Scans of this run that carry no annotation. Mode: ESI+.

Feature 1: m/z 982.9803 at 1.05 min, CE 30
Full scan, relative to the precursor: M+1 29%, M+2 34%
104.993   273, 186.995   522, 244.954   366, 246.951   124, 268.998   999, 284.972   63, 350.918   70, 408.960   151, 433.004   131, 490.963   60

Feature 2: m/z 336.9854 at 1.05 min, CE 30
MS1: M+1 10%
90.977   113, 104.993   999, 169.986   46, 172.980   118, 176.008   39, 176.041   133, 176.065   88, 186.912   79, 186.995   354

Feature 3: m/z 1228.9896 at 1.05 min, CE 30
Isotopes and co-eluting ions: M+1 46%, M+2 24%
104.993   244, 186.995   430, 244.954   277, 246.951   88, 268.998   999, 284.972   151, 408.960   166, 433.004   207, 490.963   161, 515.008   103

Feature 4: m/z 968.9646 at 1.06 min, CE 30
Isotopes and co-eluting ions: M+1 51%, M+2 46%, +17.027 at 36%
104.993   338, 120.966   74, 186.995   602, 202.969   112, 244.954   189, 268.998   999, 270.002   79, 284.972   184, 408.959   82, 433.004   143

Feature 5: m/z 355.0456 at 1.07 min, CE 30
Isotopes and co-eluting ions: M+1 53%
104.993   999, 105.996   240, 106.997   101, 120.966   58, 186.995   259, 187.999   177, 189.000   83, 191.040   254, 192.015   72, 192.040   55

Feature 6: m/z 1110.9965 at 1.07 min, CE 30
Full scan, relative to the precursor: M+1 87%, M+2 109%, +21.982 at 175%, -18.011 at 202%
104.993   324, 186.995   573, 202.969   179, 244.954   187, 260.927   92, 268.998   999, 284.972   269, 408.960   90, 433.004   201, 515.008   95

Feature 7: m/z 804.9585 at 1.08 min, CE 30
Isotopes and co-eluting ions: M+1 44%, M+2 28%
104.993   605, 120.967   94, 186.995   820, 202.969   138, 244.954   218, 268.998   999, 270.002   75, 284.972   152, 350.918   88, 433.005   97

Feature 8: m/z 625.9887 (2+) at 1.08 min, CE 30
104.993   914, 120.966   299, 136.940   829, 186.995   999, 202.969   486, 218.943   347, 268.998   948, 284.972   514, 300.946   295, 350.917   309

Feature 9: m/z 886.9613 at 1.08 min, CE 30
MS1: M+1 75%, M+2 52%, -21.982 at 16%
104.993   410, 120.967   82, 186.995   694, 202.969   117, 244.954   154, 268.998   999, 270.001   62, 284.972   163, 350.918   62, 433.004   133

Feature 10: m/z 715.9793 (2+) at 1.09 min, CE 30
104.993   453, 120.966   118, 186.995   678, 202.969   207, 244.954   338, 246.951   176, 268.998   999, 284.972   228, 350.918   159, 433.004   92

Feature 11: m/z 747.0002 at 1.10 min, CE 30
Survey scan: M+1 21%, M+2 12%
104.993   609, 172.980   56, 186.995   978, 187.999   47, 244.954   44, 254.982   174, 268.917   49, 268.998   999, 270.002   69, 350.918   75

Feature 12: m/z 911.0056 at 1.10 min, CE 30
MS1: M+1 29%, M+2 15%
104.993   318, 186.995   650, 244.954   46, 254.983   128, 268.998   999, 270.002   81, 284.973   49, 350.919   61, 351.002   51, 433.004   116

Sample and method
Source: Homo sapiens
Mass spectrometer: Thermo Q Exactive Orbitrap
Sample: genotype: IFITM3 overexpression; material: cultured cells; strain: THP1; chromatography: Reversed phase; ACQUITY UPLC HSS T3 (150 x 2.1mm,1.8um); group: THP1 Oe-IFITM3
Title: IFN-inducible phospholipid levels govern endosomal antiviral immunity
